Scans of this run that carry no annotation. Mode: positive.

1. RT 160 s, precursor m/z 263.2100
# strong (>50%)
207.075 244.089 245.102
# medium (10-50%)
139.990 143.022 147.067 159.147 205.022 243.165 245.968

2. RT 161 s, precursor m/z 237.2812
# strong (>50%)
118.064
# medium (10-50%)
177.090 195.019 220.173
# weak (<10%)
102.083 177.862 191.022 196.124 213.779 220.897

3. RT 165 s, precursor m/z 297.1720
# strong (>50%)
153.086 185.061
# medium (10-50%)
167.039 239.084 261.173 279.122 279.996 295.191
# weak (<10%)
111.127 186.108

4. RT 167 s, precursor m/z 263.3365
# strong (>50%)
177.024 205.865 217.116 238.864 244.076 244.993 247.059
# medium (10-50%)
111.147 137.116 165.177

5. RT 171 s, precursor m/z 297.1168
# strong (>50%)
153.125 185.057
# medium (10-50%)
167.209 180.025 244.139 248.053 263.029 279.264 280.012 295.225

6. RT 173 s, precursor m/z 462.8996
# strong (>50%)
445.081
# medium (10-50%)
255.029 319.143 359.242 399.055 427.015 428.228 442.949 443.232 446.085

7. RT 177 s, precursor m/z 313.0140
# strong (>50%)
167.991 169.147 199.116 243.136 293.093 295.089 296.960
# medium (10-50%)
126.897 193.928 214.110

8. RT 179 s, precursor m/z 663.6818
# strong (>50%)
551.217 607.300
# medium (10-50%)
506.366 552.288 608.270 608.471 617.622 643.885
# weak (<10%)
551.774 615.894

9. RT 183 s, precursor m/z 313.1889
# strong (>50%)
295.069
# medium (10-50%)
109.070 169.080 193.022 209.959 212.077 241.015 255.084 269.022 277.255

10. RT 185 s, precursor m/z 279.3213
# strong (>50%)
148.977 219.026 238.272 261.050
# medium (10-50%)
121.053 161.174 243.195 259.950 260.225 263.742

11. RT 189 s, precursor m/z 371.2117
# strong (>50%)
335.092 353.144
# medium (10-50%)
210.959 227.149 307.133 336.136 352.174 354.234 354.993 369.084

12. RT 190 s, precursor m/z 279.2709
# strong (>50%)
155.022 206.066 215.117 219.041 220.114 263.168
# medium (10-50%)
109.140 167.049 182.084 231.053

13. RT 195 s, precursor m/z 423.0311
# strong (>50%)
279.112 378.303 404.103 405.189
# medium (10-50%)
182.022 377.139 383.088 390.279 395.095 406.242

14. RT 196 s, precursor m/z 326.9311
# strong (>50%)
133.139 289.096 309.082
# medium (10-50%)
113.116 163.028 181.164 183.191 281.087 307.084 307.876

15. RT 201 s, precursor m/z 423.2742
# strong (>50%)
279.129 404.090 405.066 406.007 407.145
# medium (10-50%)
233.990 361.050 362.123 379.011 389.115

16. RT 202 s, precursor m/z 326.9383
# strong (>50%)
133.071 163.105 295.096 307.119 308.120
# medium (10-50%)
135.022 165.067 309.145 310.030 312.242

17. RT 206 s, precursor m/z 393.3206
# strong (>50%)
300.091 375.102
# medium (10-50%)
216.068 301.088 343.115 361.076 376.115
# weak (<10%)
268.082 333.079 377.091

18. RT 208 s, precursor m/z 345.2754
# strong (>50%)
313.086
# medium (10-50%)
169.084 314.081
# weak (<10%)
327.120

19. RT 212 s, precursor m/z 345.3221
# strong (>50%)
313.089
# medium (10-50%)
169.081 314.112 327.104
# weak (<10%)
216.866 326.815 328.057

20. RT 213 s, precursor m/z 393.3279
# strong (>50%)
300.092 359.013 375.110
# medium (10-50%)
215.992 268.104 330.870 333.126 361.147 374.090 377.076

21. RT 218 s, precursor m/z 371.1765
# strong (>50%)
133.046 177.098 335.106 353.143
# medium (10-50%)
259.120 307.099 313.024 342.084 352.116 355.070

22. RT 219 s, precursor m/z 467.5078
# strong (>50%)
255.981 449.124 451.073
# medium (10-50%)
323.081 324.032 334.115 337.061 403.135 421.006 447.882

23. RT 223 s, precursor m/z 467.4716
# strong (>50%)
423.166 448.052 449.179 450.188 451.018
# medium (10-50%)
334.130 422.909 425.219 427.735 436.189

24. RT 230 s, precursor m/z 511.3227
# strong (>50%)
418.045 467.204 493.153
# medium (10-50%)
405.245 466.075 468.226 492.163 492.446 494.998 495.200

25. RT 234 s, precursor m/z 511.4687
# strong (>50%)
263.033 452.050 453.961 455.114 467.196 475.098 492.025 493.124 494.158 495.094

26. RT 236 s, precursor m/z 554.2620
# strong (>50%)
495.992
# medium (10-50%)
437.969 496.975 536.023
# weak (<10%)
439.015 478.000 479.048 492.036 497.952 536.957

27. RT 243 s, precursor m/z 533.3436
# strong (>50%)
177.089 236.039 239.141 445.208 489.242 514.073 515.039
# medium (10-50%)
423.115 427.252 516.105

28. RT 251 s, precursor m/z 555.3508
# strong (>50%)
261.042 442.097 445.108 491.165 492.063 536.072 537.230 539.052 544.690 548.835

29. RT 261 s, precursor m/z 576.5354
# strong (>50%)
326.174 461.213
# medium (10-50%)
211.119 251.084 252.099 327.196 462.285
# weak (<10%)
183.136 281.989 513.101

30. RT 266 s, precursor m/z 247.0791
# strong (>50%)
189.118 190.964 200.999 217.152 227.083 229.050
# medium (10-50%)
163.138 185.150 192.022 199.101

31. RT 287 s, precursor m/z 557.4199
# strong (>50%)
360.165
# medium (10-50%)
279.064 361.121 381.165 525.163 526.238 538.073 539.166 540.198 541.154

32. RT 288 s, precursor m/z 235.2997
# strong (>50%)
191.148
# medium (10-50%)
118.115 148.189 177.174 178.022 188.162 203.951 216.113 217.031 218.203

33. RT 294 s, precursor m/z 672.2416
# strong (>50%)
653.944
# medium (10-50%)
653.011 654.957 655.943
# weak (<10%)
618.914 636.013 652.233 653.300

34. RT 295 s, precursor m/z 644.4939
# strong (>50%)
331.992 545.157 625.054 626.035 627.127 628.136
# medium (10-50%)
288.085 350.103 543.079 544.111

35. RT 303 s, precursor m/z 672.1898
# strong (>50%)
652.180 653.177
# medium (10-50%)
490.079 526.204 608.943 609.958 635.166 653.933 654.170 654.921

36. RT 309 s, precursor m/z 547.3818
# strong (>50%)
267.083
# medium (10-50%)
268.072 529.165 530.175 531.203
# weak (<10%)
157.137 199.135 301.121 503.139 528.226

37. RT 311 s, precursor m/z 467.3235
# strong (>50%)
450.205
# medium (10-50%)
245.011 323.104 334.047 448.133 449.160 451.228
# weak (<10%)
289.108 324.110 332.060

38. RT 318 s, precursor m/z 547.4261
# strong (>50%)
267.115 528.169 529.157 530.181 531.142
# medium (10-50%)
268.073 269.123 402.139 483.138 485.059

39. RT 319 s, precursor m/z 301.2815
# strong (>50%)
259.137 282.199 283.036
# medium (10-50%)
246.112 255.062 261.772 264.179 265.073 272.891 284.126

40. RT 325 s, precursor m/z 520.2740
# strong (>50%)
240.028 502.183
# medium (10-50%)
241.035 501.145 503.189 504.136
# weak (<10%)
448.975 484.232 487.252 488.106

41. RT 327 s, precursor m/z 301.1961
# strong (>50%)
283.179
# medium (10-50%)
177.201 195.116 231.190 255.044 264.047 265.082 273.038 281.188 282.122

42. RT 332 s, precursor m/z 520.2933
# strong (>50%)
240.054
# medium (10-50%)
241.072 501.192 502.148 503.100 504.123
# weak (<10%)
223.043 483.336 500.324 503.239

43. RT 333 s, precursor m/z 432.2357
# strong (>50%)
430.311
# medium (10-50%)
251.107 269.144 395.148 413.123 414.200 415.230
# weak (<10%)
157.036 210.051 416.249

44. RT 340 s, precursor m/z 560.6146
# strong (>50%)
398.315
# medium (10-50%)
399.290
# weak (<10%)
380.334 381.336 400.260

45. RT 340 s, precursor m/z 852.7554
# strong (>50%)
850.538
# medium (10-50%)
706.437 707.436
# weak (<10%)
398.315 399.357 708.412 832.507 833.446 850.762

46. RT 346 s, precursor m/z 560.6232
# strong (>50%)
398.328
# medium (10-50%)
399.299
# weak (<10%)
279.098 344.993 380.374 499.040 541.194 542.261 543.227 544.321

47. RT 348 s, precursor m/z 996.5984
# strong (>50%)
852.485 994.525
# medium (10-50%)
764.430 765.516 834.434 835.441 851.546 853.451 978.510 979.468

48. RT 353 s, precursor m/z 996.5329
# strong (>50%)
852.490 994.555
# medium (10-50%)
764.461 834.503 835.509 850.474 851.512 853.468 978.524 979.487

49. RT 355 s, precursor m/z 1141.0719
# strong (>50%)
996.524 997.520
# medium (10-50%)
978.546 979.533 980.551 998.490 1122.551 1123.566
# weak (<10%)
909.468 1124.537

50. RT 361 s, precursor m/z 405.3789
# strong (>50%)
305.077 387.150
# medium (10-50%)
161.179 197.123 243.083 259.117 261.127 319.121 369.181 388.192

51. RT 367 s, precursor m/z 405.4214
# strong (>50%)
387.118 388.106
# medium (10-50%)
161.148 197.120 215.120 243.092 244.066 305.107 319.081 341.104

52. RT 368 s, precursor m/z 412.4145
# strong (>50%)
267.099 397.213 398.203
# medium (10-50%)
155.203 173.029 209.131 268.178 393.121 394.278 396.229

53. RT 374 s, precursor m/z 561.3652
# strong (>50%)
199.158 245.107 281.079
# medium (10-50%)
185.110 189.147 209.210 217.115 227.131 263.077 282.071

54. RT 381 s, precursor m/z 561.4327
# strong (>50%)
199.141 245.129 281.113
# medium (10-50%)
185.133 217.206 227.126 263.130 282.082
# weak (<10%)
200.171 262.810

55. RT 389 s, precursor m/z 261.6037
# strong (>50%)
215.131 243.101
# medium (10-50%)
183.113 187.118 197.119 201.087 225.123 233.131 244.076
# weak (<10%)
216.140

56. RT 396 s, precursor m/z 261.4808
# strong (>50%)
215.145 243.132
# medium (10-50%)
145.139 173.106 187.160 197.114 201.109 225.147 233.152
# weak (<10%)
183.119

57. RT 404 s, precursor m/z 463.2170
# strong (>50%)
446.141
# medium (10-50%)
200.992 425.295 429.144 443.184 444.188 445.165 447.191
# weak (<10%)
426.264 430.160

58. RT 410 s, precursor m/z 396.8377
# strong (>50%)
378.028
# medium (10-50%)
332.003 377.318 378.965 379.219 381.256
# weak (<10%)
283.125 314.109 333.111 335.026

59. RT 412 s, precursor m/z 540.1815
# strong (>50%)
440.314 521.183 522.045 523.256
# medium (10-50%)
361.161 441.365 494.095 505.273 522.255 524.162

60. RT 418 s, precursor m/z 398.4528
# strong (>50%)
253.246 396.299
# medium (10-50%)
145.179 157.084 161.161 213.166 237.172 254.091 379.295 381.116

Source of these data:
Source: Fungi
MS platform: amaZon X
Preparation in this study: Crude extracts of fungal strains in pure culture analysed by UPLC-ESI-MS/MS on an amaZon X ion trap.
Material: crude extract of pure fungal culture
Method: UPLC-ESI-MS/MS, amaZon X
Setting: root endosphere isolate
Dataset: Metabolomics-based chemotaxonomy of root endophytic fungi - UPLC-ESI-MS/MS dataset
